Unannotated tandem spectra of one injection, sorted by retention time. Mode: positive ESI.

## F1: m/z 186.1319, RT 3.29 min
163.118,100; 127.095,47; 145.109,45; 165.002,36; 162.971,29; 181.128,26; 75.022,23; 93.036,19; 106.025,19; 145.933,19; 105.034,17; 99.061,16; 115.069,16; 84.958,15; 173.084,15; 85.063,15; 164.122,15; 85.027,15; 86.952,14; 121.102,14; 150.990,14; 160.905,14

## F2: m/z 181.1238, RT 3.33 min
123.080,100; 141.961,40; 156.984,22; 159.967,20; 134.098,18; 148.044,17; 109.072,17; 113.960,16; 108.086,16; 158.978,15; 98.009,14; 102.970,13; 109.027,13; 155.017,13; 107.087,12; 138.028,11; 163.077,9; 164.079,9; 97.967,9; 88.933,7; 161.055,5; 142.034,4

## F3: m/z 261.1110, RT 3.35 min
261.114,100; 171.048,19; 200.092,18; 203.028,15; 93.070,14; 142.090,14; 158.095,13; 127.078,12; 219.152,12; 157.960,10; 135.005,10; 164.111,8; 181.124,8; 240.044,8; 135.037,5

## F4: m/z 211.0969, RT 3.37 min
149.062,100; 105.034,92; 164.020,23; 123.080,18; 128.986,18; 108.088,18; 189.045,18; 200.095,18; 87.042,15; 110.074,15; 114.950,15; 139.074,14; 125.033,13; 139.005,12; 88.075,12; 115.921,12; 100.935,12; 165.008,12; 167.108,12; 86.094,11; 121.100,11; 191.094,11

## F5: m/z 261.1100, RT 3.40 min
261.112,100; 169.021,33; 200.103,33; 175.020,27; 186.990,24; 216.993,22; 81.069,22; 167.059,21; 245.945,21; 244.022,19; 105.994,18; 166.127,17; 205.089,17; 154.973,16; 215.047,16; 123.077,15; 162.986,15; 205.124,15; 95.049,14; 132.965,14; 159.945,14; 257.012,13

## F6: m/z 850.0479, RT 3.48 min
808.001,100; 809.007,22; 675.988,13; 227.927,11; 245.937,11; 850.039,9; 212.915,8; 299.932,7; 228.906,6; 807.915,6; 563.964,5; 246.927,5; 210.917,4; 166.954,4; 328.973,4

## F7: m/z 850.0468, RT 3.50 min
808.004,100; 675.981,15; 808.998,14; 655.986,11; 411.938,11; 850.053,11; 299.929,10; 339.935,9; 245.936,8; 165.943,8; 318.919,7; 247.937,7; 236.962,7; 149.947,7; 225.930,7; 227.927,6; 697.574,6; 256.970,6; 496.075,6; 412.947,6; 391.941,6; 173.993,5

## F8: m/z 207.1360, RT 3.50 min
207.136,100; 197.021,21; 125.100,16; 188.024,15; 124.116,12; 127.014,12; 191.003,12; 205.025,11; 131.004,11; 164.096,11; 151.112,9; 165.116,9; 143.998,9; 127.074,8; 177.057,8

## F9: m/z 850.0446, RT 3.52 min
808.002,100; 809.008,15; 675.989,12; 245.940,11; 850.047,11; 227.923,10; 248.926,7; 676.971,5; 543.965,5; 583.976,5; 167.938,5; 563.989,4

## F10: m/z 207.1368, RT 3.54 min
207.135,100; 105.033,18; 132.006,12; 117.068,10; 177.086,8; 179.019,7; 191.139,7; 126.012,7; 166.019,7; 165.004,7; 197.014,6; 148.162,6; 173.043,6; 168.955,6; 130.990,6; 134.098,5; 133.972,5; 157.024,5; 178.047,5; 113.982,4; 149.020,4; 188.965,4

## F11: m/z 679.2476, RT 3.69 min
365.137,100; 337.099,68; 366.145,46; 385.865,18; 274.968,16; 415.443,16; 352.828,15; 245.899,15; 460.906,15; 252.951,14; 182.838,14; 448.926,14; 163.036,13; 261.908,13; 408.481,13; 139.004,12; 163.066,12; 462.072,12; 587.518,12; 677.326,12; 342.237,11; 243.950,11

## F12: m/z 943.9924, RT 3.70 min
943.987,100; 86.093,24; 192.910,22; 590.929,18; 204.090,17; 675.011,17; 905.671,16; 483.060,15; 237.985,15; 376.907,15; 586.869,15; 157.005,14; 553.882,14; 208.049,14; 556.906,13; 330.857,13; 80.948,13; 253.034,13; 493.039,13; 484.036,12; 267.119,12; 480.263,12

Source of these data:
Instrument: maXis
Run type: blank
Data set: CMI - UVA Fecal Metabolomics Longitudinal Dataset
